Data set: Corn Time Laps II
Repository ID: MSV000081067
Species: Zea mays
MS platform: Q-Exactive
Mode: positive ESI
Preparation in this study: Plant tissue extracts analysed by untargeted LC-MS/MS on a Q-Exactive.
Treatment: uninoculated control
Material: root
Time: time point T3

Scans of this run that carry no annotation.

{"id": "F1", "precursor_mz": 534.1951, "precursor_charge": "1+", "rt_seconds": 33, "peakList": [[369.1131,100],[222.0438,51],[240.0551,35],[178.0536,18],[166.0860,16],[120.0808,15],[177.0330,9],[387.1252,7],[351.1003,5],[296.9532,5]]}

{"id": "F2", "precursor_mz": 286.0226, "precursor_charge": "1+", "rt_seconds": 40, "peakList": [[263.0073,100],[244.9970,72],[219.0180,41],[173.0123,30],[201.0072,24],[155.0022,19],[186.9913,19],[205.0022,12],[182.9968,11],[175.0284,10],[237.0297,8],[226.9864,4],[116.0707,4],[281.0172,3]]}

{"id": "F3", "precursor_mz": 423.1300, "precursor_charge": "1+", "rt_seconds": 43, "peakList": [[379.1446,100],[320.0700,68],[127.0324,62],[125.0171,37],[166.0502,21],[302.0590,7],[195.0537,5],[193.9512,4],[94.9913,4]]}

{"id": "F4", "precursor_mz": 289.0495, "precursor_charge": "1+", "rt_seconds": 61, "peakList": [[261.0546,100],[279.0651,33],[217.0651,14],[215.0495,9],[192.0332,9],[243.0432,8],[235.0757,8],[174.0230,7],[90.9769,3],[166.0500,3],[206.0497,2],[237.9088,2],[84.9600,2]]}

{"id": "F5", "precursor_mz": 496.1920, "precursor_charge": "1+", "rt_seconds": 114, "peakList": [[140.0683,100],[166.0500,96],[226.0710,72],[194.0450,29],[138.0550,20],[271.1291,10],[381.0516,3],[110.0606,2],[166.2053,2],[311.7714,2]]}

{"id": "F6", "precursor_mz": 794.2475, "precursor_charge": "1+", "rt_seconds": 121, "peakList": [[224.0555,100],[196.0605,63],[242.0659,49],[194.0449,19],[166.0499,16],[181.0370,11],[212.0554,10],[153.0545,5],[137.0471,3]]}

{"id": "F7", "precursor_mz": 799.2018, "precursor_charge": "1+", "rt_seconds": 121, "peakList": [[426.1009,100],[185.0421,73],[231.0476,45],[203.0526,16],[396.0903,14],[191.0553,13],[409.0983,3],[246.0371,3],[218.0423,3],[169.0470,2]]}

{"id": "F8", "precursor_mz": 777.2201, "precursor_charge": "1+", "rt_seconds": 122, "peakList": [[194.0449,100],[224.0555,98],[166.0500,92],[196.0605,59],[212.0555,33],[242.0659,19],[181.0370,13],[137.0473,5],[153.0544,5],[123.0441,5],[110.0601,5],[138.0550,5],[95.0492,3],[122.0600,3]]}

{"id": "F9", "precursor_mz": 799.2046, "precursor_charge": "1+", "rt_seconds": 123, "peakList": [[426.1009,100],[185.0421,73],[231.0476,45],[396.0904,15],[203.0526,14],[191.0552,12],[246.0375,4],[218.0424,4],[409.0970,3]]}

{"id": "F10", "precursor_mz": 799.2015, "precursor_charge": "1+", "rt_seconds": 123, "peakList": [[426.1010,100],[185.0422,69],[231.0477,42],[203.0527,16],[396.0901,13],[191.0553,10],[246.0379,3],[409.0989,3],[218.0422,2],[169.0472,2]]}

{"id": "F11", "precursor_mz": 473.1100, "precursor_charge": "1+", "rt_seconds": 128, "peakList": [[248.0526,100],[473.1062,46],[84.9599,45],[311.0736,36],[270.0291,14],[296.0083,11],[102.9701,8],[455.0952,8],[280.0117,7],[385.1021,7],[252.0168,7],[138.0496,6],[313.7772,6]]}

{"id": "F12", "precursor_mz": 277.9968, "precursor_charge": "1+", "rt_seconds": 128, "peakList": [[84.9598,100],[102.9703,19],[277.9968,8],[120.9808,7],[240.0179,4],[258.0285,2],[268.0128,2]]}

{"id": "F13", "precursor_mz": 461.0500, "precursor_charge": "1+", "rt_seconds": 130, "peakList": [[84.9598,100],[277.9968,99],[224.0231,83],[240.0179,76],[296.0072,69],[242.0333,46],[258.0289,43],[215.0231,36],[208.9997,22],[102.9703,22],[387.0493,21],[212.0230,19],[228.0185,18],[268.0130,18]]}

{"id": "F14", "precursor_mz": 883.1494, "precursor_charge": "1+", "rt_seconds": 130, "peakList": [[84.9599,100],[240.0188,46],[258.0287,29],[224.0232,23],[296.0068,22],[277.9970,20],[242.0340,17],[120.9807,16],[102.9704,16],[194.0123,14],[212.0232,6],[185.0128,5],[241.0027,5],[222.9921,5]]}

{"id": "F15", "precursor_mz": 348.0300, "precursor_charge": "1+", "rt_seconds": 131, "peakList": [[209.9850,100],[255.9902,49],[181.9900,47],[239.9955,43],[265.9743,36],[237.9796,27],[307.0006,24],[212.0008,20],[221.9852,20],[151.9795,19],[212.9848,14],[325.0119,11],[225.9803,11],[283.9842,10]]}

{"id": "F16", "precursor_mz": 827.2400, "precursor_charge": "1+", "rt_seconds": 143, "peakList": [[409.0983,100],[379.0875,39],[185.0421,27],[440.1163,26],[246.0376,25],[231.0478,24],[169.0469,23],[157.0472,16],[96.0183,13],[128.0447,12],[113.0209,11],[410.1068,11],[230.0430,11],[186.0501,11]]}

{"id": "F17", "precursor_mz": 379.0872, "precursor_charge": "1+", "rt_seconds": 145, "peakList": [[169.0472,100],[141.0521,53],[157.0472,46],[97.0261,46],[95.0104,46],[113.0210,46],[96.0183,40],[127.0364,35],[125.0212,30],[114.0290,20],[128.0444,19],[379.0876,17],[177.0546,15],[186.0502,13]]}

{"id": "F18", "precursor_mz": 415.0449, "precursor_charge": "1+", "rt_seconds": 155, "peakList": [[84.9599,100],[268.0127,96],[286.0229,38],[102.9703,16],[240.0180,13],[258.0293,10],[250.0022,7],[120.9808,5]]}

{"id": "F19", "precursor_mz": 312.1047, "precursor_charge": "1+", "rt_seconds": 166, "peakList": [[225.0735,100],[224.0892,32],[280.0792,13],[312.1062,6],[87.8769,3]]}

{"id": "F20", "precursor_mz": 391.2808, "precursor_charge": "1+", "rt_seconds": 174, "peakList": [[149.0234,100],[194.0454,23],[166.0497,22],[167.0340,5],[212.0555,4],[128.1395,2],[111.9901,2]]}

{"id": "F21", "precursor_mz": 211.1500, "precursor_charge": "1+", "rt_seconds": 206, "peakList": [[86.0965,100],[80.9481,44],[98.0598,33],[183.1493,14],[181.8466,7],[153.1447,7]]}

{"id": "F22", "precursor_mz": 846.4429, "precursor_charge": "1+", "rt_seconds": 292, "peakList": [[119.0857,100],[135.0803,27],[415.2108,22],[778.9362,6],[455.7110,5],[102.9907,5],[358.9757,5],[462.7380,5],[616.9953,4],[180.1992,4]]}

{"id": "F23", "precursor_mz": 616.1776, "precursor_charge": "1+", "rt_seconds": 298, "peakList": [[616.1776,100],[557.1631,42],[498.1508,12],[315.8580,2],[240.0336,1],[108.0003,1],[96.0050,1],[83.0401,1],[146.1228,1],[116.0664,1]]}

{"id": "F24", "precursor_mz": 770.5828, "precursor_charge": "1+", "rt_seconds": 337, "peakList": [[184.0735,100],[195.0031,21],[629.5506,13],[86.0967,13],[125.0004,6],[81.0701,5],[95.0857,4],[576.5059,3],[262.2531,3],[196.0069,3]]}

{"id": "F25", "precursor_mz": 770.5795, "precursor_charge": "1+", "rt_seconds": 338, "peakList": [[184.0736,100],[195.0031,21],[629.5521,11],[86.0966,11],[125.0002,5],[81.0701,4],[95.0857,4],[109.1012,3],[598.4944,3]]}

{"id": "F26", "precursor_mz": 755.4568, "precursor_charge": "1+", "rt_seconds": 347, "peakList": [[755.4614,100],[325.2122,24],[475.2185,19],[156.9638,15],[453.2384,5],[736.9664,4],[216.8232,4],[203.1102,4],[90.9759,4]]}

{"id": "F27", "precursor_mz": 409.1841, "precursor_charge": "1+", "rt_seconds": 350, "peakList": [[172.1156,100],[116.0530,77],[204.0877,22],[89.0422,3]]}

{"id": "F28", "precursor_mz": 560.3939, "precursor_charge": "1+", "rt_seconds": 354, "peakList": [[560.3928,100],[519.2613,15],[500.3698,11],[236.1291,11],[241.1073,8],[448.2700,7],[197.0809,4],[216.1003,3],[254.1400,3],[259.1179,2],[186.9147,2],[121.0643,2],[90.9784,2],[195.0648,2]]}

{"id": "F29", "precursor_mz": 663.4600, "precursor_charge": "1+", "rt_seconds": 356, "peakList": [[551.3303,100],[495.2662,95],[607.3936,59],[439.2036,57],[663.4584,35],[383.1413,30],[327.0782,22],[607.3096,6],[345.1611,6],[246.0959,5]]}

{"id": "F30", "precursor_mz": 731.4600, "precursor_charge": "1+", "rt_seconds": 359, "peakList": [[731.4620,100],[156.9639,19],[475.2203,17],[453.2402,12],[301.2118,12],[602.5255,8],[451.2219,7],[325.2126,6],[124.9377,6],[134.9821,3],[429.2385,2],[196.9957,2],[81.0700,2],[88.0341,2]]}
